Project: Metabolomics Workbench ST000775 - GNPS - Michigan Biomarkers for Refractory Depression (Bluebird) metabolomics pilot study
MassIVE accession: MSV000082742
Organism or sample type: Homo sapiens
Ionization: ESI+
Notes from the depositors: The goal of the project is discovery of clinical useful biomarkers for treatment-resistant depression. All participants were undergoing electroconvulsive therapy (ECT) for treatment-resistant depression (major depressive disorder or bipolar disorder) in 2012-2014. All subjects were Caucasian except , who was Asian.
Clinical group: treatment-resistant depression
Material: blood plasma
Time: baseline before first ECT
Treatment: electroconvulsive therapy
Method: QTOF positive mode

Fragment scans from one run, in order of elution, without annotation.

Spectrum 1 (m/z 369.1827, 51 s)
83.0518 (108), 227.0452 (60), 257.0654 (176), 313.1201 (999), 369.1875 (546)

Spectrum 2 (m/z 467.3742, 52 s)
195.0358 (219), 202.1734 (74), 217.0161 (102), 287.0809 (88), 287.0960 (329), 288.0892 (595), 297.1415 (90), 338.0258 (256), 346.9609 (97), 371.3406 (134), 385.2932 (137), 389.3407 (103), 394.0740 (242), 394.0999 (311), 403.3639 (326), 406.9508 (245), 407.1188 (211), 407.1345 (105), 407.1744 (281), 409.1740 (106), 411.2054 (106), 413.3165 (295), 413.3326 (141), 431.3561 (999), 432.3172 (72), 449.1441 (111), 449.2646 (111), 449.3056 (221), 449.3431 (160), 449.3611 (571), 450.1516 (738), 450.1930 (148), 450.2200 (184), 450.3233 (111), 450.3652 (111), 467.3728 (727)

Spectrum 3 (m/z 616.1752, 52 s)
233.1739 (14), 349.2715 (8), 497.1354 (17), 498.1456 (16), 543.1439 (8), 557.1654 (153), 557.1901 (18), 599.4243 (34), 599.4558 (17), 614.2248 (19), 616.1760 (999)

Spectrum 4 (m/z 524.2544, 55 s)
331.1319 (162), 377.0915 (62), 387.1941 (79), 395.1022 (237), 433.1549 (83), 451.1647 (999), 507.2281 (44), 524.2554 (119)

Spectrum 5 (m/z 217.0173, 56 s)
97.9952 (21), 98.9758 (172), 118.0865 (23), 130.9153 (24), 157.0130 (20), 157.0230 (20), 158.0116 (50), 173.0876 (63), 174.9732 (7), 202.0802 (30), 217.0202 (999)

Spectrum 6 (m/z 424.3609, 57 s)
59.0617 (63), 89.0599 (52), 121.0271 (56), 149.0232 (62), 167.0351 (71), 175.0157 (67), 195.0398 (126), 227.0532 (106), 230.2492 (206), 239.1534 (125), 295.0281 (252), 295.0533 (40), 346.0147 (44), 347.0274 (284), 350.1100 (59), 351.0956 (952), 361.3022 (45), 371.2866 (189), 407.1572 (999), 407.1947 (47), 407.2915 (47), 407.3414 (87)

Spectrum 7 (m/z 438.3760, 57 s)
59.0635 (49), 89.0600 (215), 133.0879 (260), 159.1156 (81), 177.1082 (128), 177.1140 (57), 195.0424 (60), 195.1243 (90), 203.1772 (122), 205.1615 (61), 239.1486 (999), 239.1784 (99), 317.9904 (153), 341.2529 (368), 341.2713 (396), 349.3180 (40), 361.0208 (244), 367.2781 (82), 367.3031 (123), 367.3228 (41), 385.3075 (505), 403.2471 (86), 421.2203 (66), 421.2401 (132), 421.3347 (330), 421.3484 (214), 421.3635 (286)

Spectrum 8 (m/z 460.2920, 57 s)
195.1239 (85), 223.1667 (119), 257.2503 (45), 291.2342 (64), 309.2363 (74), 363.3161 (999), 380.3255 (100), 380.3436 (249), 389.3305 (111), 425.2913 (58), 443.3235 (197), 443.3607 (158), 460.2982 (80)

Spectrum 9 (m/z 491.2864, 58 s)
59.0633 (244), 195.0326 (80), 224.1417 (22), 262.2201 (70), 340.8591 (53), 414.1703 (88), 431.0004 (90), 435.2350 (90), 473.3606 (219), 491.2876 (999)

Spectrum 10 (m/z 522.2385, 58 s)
260.9951 (60), 337.0243 (110), 393.0857 (352), 449.1474 (999), 505.2155 (91), 522.2408 (122)

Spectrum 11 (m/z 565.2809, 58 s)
59.0633 (55), 59.0732 (7), 118.0804 (10), 195.0359 (71), 195.0460 (18), 329.0272 (16), 371.0559 (141), 382.2358 (17), 393.0746 (7), 444.9906 (14), 449.1426 (35), 449.1649 (21), 451.1657 (24), 484.4171 (15), 505.2320 (10), 505.3087 (30), 505.3304 (45), 509.2153 (135), 509.2511 (38), 565.2864 (999)

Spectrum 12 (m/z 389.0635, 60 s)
116.9682 (244), 195.0364 (999), 316.1413 (62), 371.0542 (306), 372.1887 (51)

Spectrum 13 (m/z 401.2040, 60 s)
59.0623 (469), 239.1234 (25), 240.1359 (51), 240.2274 (102), 258.9838 (70), 296.9565 (132), 296.9724 (207), 300.1588 (133), 301.1365 (38), 340.9713 (141), 341.0912 (81), 383.3253 (64), 383.9790 (86), 401.2020 (999)

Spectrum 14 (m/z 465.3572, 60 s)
59.0626 (680), 119.0923 (180), 195.0285 (248), 279.2419 (339), 285.0951 (43), 292.2021 (43), 312.2533 (90), 319.2665 (45), 339.0000 (140), 349.1036 (166), 360.9497 (241), 361.2407 (145), 383.1167 (198), 385.2675 (50), 385.2998 (938), 401.3437 (51), 405.0760 (153), 405.1552 (280), 429.3270 (210), 429.3475 (394), 447.3581 (999), 447.3878 (54), 465.3604 (590)

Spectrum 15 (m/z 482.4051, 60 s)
89.0604 (71), 116.9668 (73), 133.0841 (150), 195.0407 (244), 279.2303 (320), 283.1751 (381), 287.2115 (51), 385.3080 (103), 387.3278 (155), 401.3424 (296), 402.2554 (45), 411.3240 (328), 411.3621 (45), 419.3476 (84), 429.3326 (704), 429.3604 (77), 447.3505 (807), 465.3106 (48), 465.3568 (999), 482.3984 (758)

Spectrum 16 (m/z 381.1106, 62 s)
59.0662 (24), 172.9456 (101), 200.9723 (44), 260.9521 (224), 321.0100 (110), 322.9879 (111), 347.0136 (86), 381.1108 (999)

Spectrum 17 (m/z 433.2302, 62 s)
59.0515 (29), 71.0510 (195), 119.0847 (96), 133.0856 (43), 134.0316 (44), 135.0800 (124), 158.1130 (47), 158.1190 (63), 158.1246 (32), 200.0610 (36), 226.0887 (38), 238.9929 (58), 240.0752 (39), 258.1124 (347), 258.1305 (61), 267.0644 (21), 315.0025 (89), 319.2881 (506), 336.3134 (92), 342.1292 (23), 342.1435 (70), 397.3021 (75), 414.9547 (77), 415.3070 (51), 415.3588 (51), 416.2263 (154), 416.2624 (192), 424.8163 (155), 433.2330 (999)

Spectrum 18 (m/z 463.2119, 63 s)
59.0629 (266), 146.0582 (27), 195.0373 (94), 245.1598 (35), 257.9615 (54), 287.0914 (134), 342.0143 (83), 365.1323 (65), 376.2631 (317), 381.1039 (66), 402.9843 (90), 445.3270 (71), 463.2126 (999)

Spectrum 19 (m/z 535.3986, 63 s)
59.0621 (100), 115.0471 (140), 195.0404 (365), 217.0339 (145), 256.9676 (577), 261.1197 (158), 274.9707 (54), 287.0883 (55), 317.2119 (58), 345.2020 (61), 414.9567 (999), 415.1618 (200), 415.1833 (133), 431.2002 (136), 449.1535 (208), 450.1529 (208), 450.1873 (139), 475.2154 (143), 500.3679 (549), 500.3948 (219), 517.3970 (372), 518.2560 (596), 518.4055 (298)

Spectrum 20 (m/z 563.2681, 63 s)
59.0633 (115), 195.0355 (48), 298.1242 (49), 299.1168 (39), 358.1996 (32), 450.1604 (48), 502.9409 (25), 503.2982 (115), 527.3317 (52), 563.2727 (999)

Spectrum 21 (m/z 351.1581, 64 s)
91.0561 (59), 193.0657 (901), 221.0938 (624), 231.0809 (47), 232.9899 (47), 233.0513 (94), 233.0690 (141), 249.0614 (49), 259.0730 (743), 277.0908 (999), 305.2012 (108), 319.2238 (55)

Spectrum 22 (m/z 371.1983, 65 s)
59.0623 (629), 59.9448 (78), 116.9661 (209), 129.0594 (46), 175.0132 (311), 195.0346 (609), 195.0580 (66), 268.2691 (999), 280.1013 (180), 293.1833 (69), 310.9855 (213), 315.1294 (338), 329.0147 (49), 371.2011 (633)

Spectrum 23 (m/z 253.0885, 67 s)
59.0628 (424), 116.9681 (744), 134.9790 (65), 195.0354 (999), 253.0902 (92)

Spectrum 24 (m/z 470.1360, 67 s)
71.0894 (38), 163.1669 (58), 184.0712 (92), 184.0870 (46), 186.0787 (54), 274.2730 (121), 276.2791 (75), 291.2663 (96), 389.3403 (639), 391.3531 (112), 391.3768 (67), 417.3274 (332), 435.3274 (180), 435.3433 (267), 435.3702 (153), 452.3094 (168), 453.3567 (345), 470.1412 (999)

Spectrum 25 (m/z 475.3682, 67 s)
100.1135 (79), 195.0353 (41), 196.0349 (97), 251.0426 (47), 307.1031 (52), 355.2245 (56), 363.1803 (85), 376.2592 (999), 378.3381 (135)

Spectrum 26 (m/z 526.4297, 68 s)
59.0618 (37), 89.0577 (34), 89.0671 (108), 161.1338 (23), 177.1212 (24), 229.1396 (73), 249.1848 (171), 267.1996 (59), 327.2010 (373), 337.2607 (66), 427.3764 (25), 455.3611 (103), 468.3246 (195), 473.3403 (209), 473.3998 (26), 491.3547 (80), 491.3756 (80), 509.3793 (326), 526.4247 (999)

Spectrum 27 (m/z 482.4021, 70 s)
86.0966 (67), 89.0588 (45), 131.0832 (46), 133.0842 (126), 173.1345 (42), 177.1134 (52), 184.0737 (999), 274.2867 (53), 279.2371 (113), 281.0550 (53), 283.0566 (40), 283.1737 (400), 288.2458 (68), 301.0692 (42), 324.7863 (58), 341.9962 (59), 401.3311 (174), 401.3479 (88), 411.3257 (105), 419.3798 (49), 429.3295 (242), 429.3451 (215), 447.3411 (500), 447.3650 (76), 464.2928 (69), 465.2573 (69), 465.3468 (405), 465.3718 (218), 465.3891 (138)

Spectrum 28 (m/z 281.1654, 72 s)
57.0725 (97), 98.9775 (85), 100.9740 (50), 122.0326 (51), 123.0314 (84), 149.0224 (456), 150.0273 (677), 151.0285 (999), 158.9964 (42), 159.9908 (64), 161.0013 (85), 161.0341 (43), 177.1726 (45), 207.0928 (124), 221.0547 (75), 236.9315 (58), 263.2360 (68), 263.2518 (41), 281.1613 (80)

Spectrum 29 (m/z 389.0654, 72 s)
116.9678 (264), 134.9798 (42), 195.0350 (999), 371.0546 (198), 389.0640 (49)

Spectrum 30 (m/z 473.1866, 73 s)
116.9666 (138), 195.0372 (999), 473.1884 (58)

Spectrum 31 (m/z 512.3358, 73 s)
86.0999 (14), 89.0597 (14), 104.1102 (62), 104.1246 (16), 124.9968 (17), 133.0822 (18), 133.0978 (24), 184.0747 (184), 201.1704 (14), 218.1873 (23), 318.1075 (27), 318.2980 (46), 327.1978 (157), 347.2478 (10), 365.2659 (39), 409.2707 (10), 423.3719 (10), 431.3763 (85), 441.3719 (32), 451.9771 (43), 459.3901 (66), 477.3748 (67), 477.4082 (39), 494.3439 (57), 494.3628 (57), 495.4013 (45), 512.3405 (999)

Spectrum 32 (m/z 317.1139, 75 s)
98.9736 (93), 196.9061 (33), 196.9175 (129), 196.9570 (83), 214.9628 (130), 256.9605 (532), 257.9672 (38), 264.2389 (135), 274.9707 (59), 274.9857 (59), 282.2604 (199), 298.9582 (82), 317.1166 (999)

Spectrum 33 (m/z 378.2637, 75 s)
55.0571 (49), 83.0840 (78), 100.1127 (999), 185.0794 (57), 214.9463 (61), 255.9760 (80), 256.9605 (238), 256.9728 (140), 257.9684 (299), 274.9702 (55), 275.9803 (41), 279.0898 (388), 318.0017 (44), 318.0269 (44), 378.2606 (536)

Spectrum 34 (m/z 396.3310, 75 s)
71.0889 (116), 89.0605 (50), 101.0625 (60), 121.0292 (93), 133.0851 (100), 149.0239 (999), 229.9588 (40), 239.1526 (151), 249.0760 (114), 261.1530 (202), 267.0817 (43), 277.0265 (99), 379.2106 (525), 379.3026 (589)

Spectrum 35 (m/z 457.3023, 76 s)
59.0622 (652), 156.1388 (73), 216.9497 (57), 236.2061 (89), 239.0017 (90), 256.9663 (62), 276.9542 (97), 314.9874 (532), 337.2063 (373), 338.9713 (107), 396.9760 (154), 396.9984 (300), 397.1276 (116), 397.2324 (231), 421.3675 (119), 422.3240 (119), 457.2992 (999)

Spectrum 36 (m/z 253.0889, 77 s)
59.0630 (282), 116.9682 (639), 134.9786 (44), 195.0351 (999), 253.0912 (112)

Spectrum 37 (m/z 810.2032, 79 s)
616.1751 (999), 810.2042 (870)

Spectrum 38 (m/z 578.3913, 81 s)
184.0737 (164), 502.3285 (69), 520.3407 (999), 578.3945 (107)

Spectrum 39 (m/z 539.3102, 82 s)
104.1085 (84), 106.0465 (16), 124.9955 (13), 148.0746 (10), 162.9483 (30), 184.0724 (140), 240.0980 (58), 283.0424 (40), 319.1930 (106), 337.2888 (33), 343.2527 (15), 345.2874 (29), 455.1946 (89), 485.3898 (26), 499.2313 (27), 502.2274 (27), 502.3352 (208), 503.3461 (18), 503.3957 (112), 504.4045 (96), 504.4423 (18), 509.7703 (26), 509.7943 (18), 520.3434 (62), 521.4047 (100), 522.4154 (27), 539.3124 (999)

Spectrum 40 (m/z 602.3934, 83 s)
184.0733 (100), 526.3295 (51), 544.3401 (999), 602.3953 (61)
